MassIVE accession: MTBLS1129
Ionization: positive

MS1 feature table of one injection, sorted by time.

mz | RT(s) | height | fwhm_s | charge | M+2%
646.040 | 29 | 4.0e3 | 6 | - | -
266.892 | 29 | 2.5e3 | 7 | - | -
156.042 | 30 | 4.8e3 | 7 | - | -
255.006 | 30 | 4.3e3 | 2 | - | -
255.945 | 30 | 3.3e3 | 6 | - | -
112.979 | 30 | 3.1e3 | 3 | - | -
145.000 | 30 | 2.6e3 | 6 | - | -
277.035 | 30 | 2.4e3 | 2 | - | -
257.979 | 30 | 2.8e3 | 4 | - | -
187.057 | 31 | 5.9e3 | 5 | - | -
123.040 | 31 | 5.6e3 | 7 | - | -
118.123 | 31 | 5.4e3 | 3 | - | -
220.026 | 31 | 3.5e3 | 3 | - | -
325.926 | 31 | 2.4e3 | 5 | - | -
159.969 | 31 | 9.5e3 | 6 | - | -
203.035 | 31 | 8.3e3 | 3 | - | -
108.537 | 31 | 2.6e3 | 6 | - | -
182.985 | 31 | 2.3e3 | 8 | - | -
77.038 | 31 | 9.4e3 | 2 | - | -
88.023 | 31 | 8.8e3 | 1 | - | -
151.035 | 31 | 6.1e3 | 2 | - | -
199.189 | 31 | 3.7e3 | 39 | - | -
317.983 | 32 | 2.9e3 | 3 | - | -
331.010 | 32 | 2.8e3 | 2 | - | -
280.092 | 32 | 1.4e4 | 2 | - | -
136.060 | 32 | 1.0e4 | 2 | - | -
160.133 | 32 | 8.7e3 | 2 | - | -
202.038 | 32 | 6.7e3 | 2 | - | -
525.180 | 32 | 4.2e3 | 1 | - | -
434.115 | 32 | 3.1e3 | 3 | - | -
327.067 | 33 | 1.4e4 | 3 | - | -
112.051 | 33 | 8.6e3 | 2 | - | -
196.985 | 33 | 6.6e3 | 1 | - | -
277.032 | 33 | 6.5e3 | 3 | - | -
515.145 | 33 | 5.8e3 | 2 | 2 | -
368.988 | 33 | 5.7e3 | 1 | - | -
324.058 | 33 | 4.7e3 | 3 | - | -
596.171 | 33 | 4.5e3 | 2 | 2 | -
130.086 | 33 | 4.5e3 | 1 | - | -
186.111 | 33 | 4.2e3 | 2 | - | -
223.008 | 33 | 3.5e3 | 4 | - | -
346.037 | 33 | 3.4e3 | 4 | - | -
236.070 | 33 | 1.4e4 | 3 | - | -
192.159 | 33 | 6.0e3 | 2 | - | -
324.062 | 33 | 4.5e3 | 3 | - | -
646.033 | 33 | 3.6e3 | 6 | 1 | -
320.978 | 33 | 2.7e3 | 2 | - | -
226.961 | 33 | 1.6e4 | 4 | - | -
278.054 | 33 | 1.6e4 | 1 | - | -
110.974 | 33 | 1.5e4 | 3 | - | -
309.049 | 33 | 1.5e4 | 2 | 1 | -
234.028 | 33 | 1.1e4 | 5 | - | -
119.018 | 33 | 9.4e3 | 2 | - | -
353.012 | 33 | 4.2e3 | 3 | - | -
318.999 | 33 | 3.9e3 | 1 | - | -
316.988 | 33 | 3.6e3 | 3 | - | -
293.070 | 33 | 2.9e3 | 2 | - | -
267.979 | 33 | 2.7e3 | 3 | - | -
211.037 | 33 | 2.6e3 | 3 | - | -
395.033 | 33 | 2.6e3 | 3 | - | -
152.002 | 34 | 2.0e4 | 3 | 1 | -
136.023 | 34 | 1.2e4 | 2 | - | -
297.014 | 34 | 1.1e4 | 2 | - | -
252.988 | 34 | 8.6e3 | 3 | - | -
154.033 | 34 | 5.6e3 | 3 | - | -
173.012 | 34 | 5.4e3 | 2 | - | -
315.022 | 34 | 5.4e3 | 2 | - | -
424.993 | 34 | 4.5e3 | 2 | - | -
343.018 | 34 | 3.7e3 | 2 | - | -
375.010 | 34 | 3.0e3 | 2 | - | -
244.971 | 34 | 3.0e3 | 2 | - | -
146.996 | 34 | 2.7e3 | 3 | - | -
304.958 | 34 | 2.6e3 | 2 | - | -
139.018 | 34 | 8.6e3 | 8 | - | -
393.001 | 34 | 7.6e3 | 4 | - | -
206.033 | 34 | 7.6e3 | 4 | - | -
459.008 | 34 | 4.7e3 | 2 | - | -
377.024 | 34 | 4.6e3 | 3 | - | -
249.046 | 34 | 3.5e3 | 5 | - | -
172.045 | 34 | 3.3e3 | 3 | - | -
408.974 | 34 | 3.2e3 | 3 | - | -
144.102 | 34 | 3.2e3 | 3 | - | -
191.979 | 34 | 3.0e3 | 3 | - | -
354.942 | 34 | 2.7e3 | 3 | - | -
356.050 | 34 | 2.5e3 | 1 | - | -
346.997 | 34 | 1.9e4 | 3 | - | -
145.049 | 34 | 7.3e3 | 2 | - | -
365.006 | 34 | 4.3e3 | 2 | - | -
231.082 | 34 | 3.1e3 | 4 | - | -
302.968 | 34 | 1.0e4 | 4 | 1 | -
96.044 | 34 | 5.5e3 | 2 | - | -
158.504 | 34 | 5.4e3 | 4 | - | -
167.509 | 34 | 5.0e3 | 4 | - | -
320.982 | 34 | 3.1e3 | 3 | - | -
183.006 | 34 | 2.4e3 | 2 | - | -
362.009 | 35 | 4.4e3 | 4 | - | -
306.011 | 35 | 2.4e3 | 2 | - | -
324.045 | 35 | 8.1e3 | 2 | 1 | -
313.052 | 35 | 3.2e3 | 4 | - | -
226.523 | 35 | 2.7e3 | 2 | - | -
308.089 | 36 | 7.2e3 | 3 | - | -
439.005 | 36 | 4.4e3 | 3 | - | -
120.019 | 36 | 4.2e3 | 3 | - | -
94.040 | 36 | 2.6e3 | 3 | - | -
193.003 | 36 | 2.0e4 | 3 | - | -
110.034 | 36 | 1.8e4 | 2 | - | -
357.036 | 36 | 1.5e4 | 2 | 1 | -
205.021 | 36 | 1.5e4 | 3 | - | -
272.967 | 36 | 1.5e4 | 3 | - | -
374.025 | 36 | 1.1e4 | 2 | 1 | -
408.999 | 36 | 9.1e3 | 2 | - | -
311.030 | 36 | 8.7e3 | 2 | 1 | -
117.519 | 36 | 8.6e3 | 3 | - | -
236.973 | 36 | 7.9e3 | 2 | - | -
156.019 | 36 | 7.4e3 | 2 | 2 | -
216.017 | 36 | 4.3e3 | 3 | - | -
300.009 | 36 | 4.2e3 | 2 | - | -
288.027 | 36 | 4.1e3 | 2 | - | -
401.059 | 36 | 4.0e3 | 2 | - | -
108.513 | 36 | 3.6e3 | 2 | - | -
341.058 | 36 | 2.8e3 | 2 | - | -
283.034 | 36 | 2.7e3 | 3 | - | -
327.000 | 36 | 2.6e3 | 2 | - | -
255.997 | 36 | 2.5e3 | 3 | - | -
177.025 | 36 | 2.4e3 | 5 | - | -
237.989 | 36 | 1.6e4 | 3 | - | -
295.063 | 36 | 1.2e4 | 3 | - | -
394.982 | 36 | 3.7e3 | 3 | - | -
126.523 | 36 | 3.4e3 | 3 | - | -
208.974 | 36 | 2.9e3 | 3 | - | -
499.028 | 37 | 3.1e3 | 3 | - | -
347.024 | 38 | 4.7e3 | 4 | - | -
422.028 | 38 | 4.6e3 | 4 | 1 | -
404.015 | 38 | 4.4e3 | 5 | 1 | -
317.983 | 38 | 4.2e3 | 4 | - | -
262.060 | 38 | 2.5e3 | 2 | 1 | -
258.943 | 38 | 8.2e3 | 3 | 1 | -
317.978 | 38 | 4.5e3 | 12 | - | -
130.016 | 38 | 2.8e3 | 4 | - | -
213.014 | 39 | 2.9e3 | 3 | - | -
229.155 | 39 | 7.2e3 | 3 | 1 | -
257.975 | 39 | 3.2e3 | 3 | - | -
290.019 | 40 | 2.4e3 | 3 | - | -
236.073 | 40 | 1.1e4 | 4 | - | -
150.077 | 40 | 5.2e3 | 3 | - | -
216.089 | 40 | 2.4e3 | 3 | - | -
282.119 | 41 | 1.6e4 | 3 | 1 | -
364.974 | 41 | 2.9e3 | 2 | - | -
136.014 | 41 | 1.5e4 | 3 | - | -
255.003 | 41 | 6.5e3 | 7 | - | -
223.032 | 41 | 3.9e3 | 4 | - | -
278.020 | 41 | 3.9e3 | 3 | - | -
154.042 | 41 | 1.2e4 | 3 | - | -
250.025 | 41 | 5.8e3 | 3 | - | -
296.031 | 41 | 5.4e3 | 3 | - | -
130.050 | 41 | 4.9e3 | 3 | - | -
320.946 | 41 | 4.1e3 | 3 | - | -
257.979 | 41 | 3.9e3 | 3 | - | -
158.154 | 41 | 3.4e3 | 4 | 1 | -
125.516 | 41 | 3.2e3 | 3 | - | -
343.022 | 41 | 2.6e3 | 2 | - | -
269.529 | 41 | 2.5e3 | 1 | - | -
232.013 | 42 | 4.2e3 | 3 | - | -
273.038 | 42 | 3.5e3 | 3 | - | -
288.958 | 42 | 2.9e3 | 3 | - | -
258.946 | 42 | 5.1e3 | 5 | - | -
223.029 | 42 | 4.1e3 | 3 | 2 | -
216.083 | 42 | 2.4e3 | 3 | - | -
241.156 | 42 | 7.5e3 | 4 | 1 | -
258.943 | 43 | 5.6e3 | 6 | - | -
173.003 | 44 | 3.1e3 | 7 | - | -
227.066 | 44 | 2.6e3 | 6 | - | -
182.985 | 44 | 2.9e3 | 13 | - | -
218.980 | 44 | 2.8e3 | 8 | - | -
141.957 | 45 | 1.9e4 | 79 | - | -
298.039 | 45 | 4.6e3 | 17 | - | -
317.983 | 45 | 3.0e3 | 3 | 1 | -
281.086 | 45 | 2.3e3 | 4 | - | -
248.149 | 45 | 1.7e4 | 5 | 1 | -
203.034 | 45 | 1.5e4 | 11 | - | -
220.023 | 45 | 8.6e3 | 14 | - | -
272.933 | 45 | 2.6e3 | 10 | - | -
130.966 | 46 | 1.1e4 | 82 | 1 | -
257.979 | 46 | 7.7e3 | 3 | - | -
255.942 | 46 | 5.8e3 | 9 | - | -
357.080 | 46 | 2.5e3 | 14 | - | -
325.921 | 46 | 2.4e3 | 10 | - | -
154.990 | 46 | 7.8e3 | 173 | - | -
257.975 | 46 | 7.5e3 | 7 | - | -
255.945 | 46 | 6.2e3 | 5 | - | -
255.000 | 46 | 4.2e3 | 10 | - | -
118.122 | 46 | 6.4e3 | 24 | - | -
112.006 | 46 | 2.6e3 | 77 | - | -
365.084 | 47 | 5.4e3 | 6 | 1 | -
274.965 | 47 | 2.6e3 | 3 | - | -
147.989 | 47 | 2.7e3 | 13 | - | -
169.044 | 47 | 3.9e3 | 13 | - | -
357.074 | 47 | 2.5e3 | 2 | - | -
298.044 | 48 | 4.4e3 | 3 | - | -
231.904 | 48 | 2.4e3 | 3 | - | -
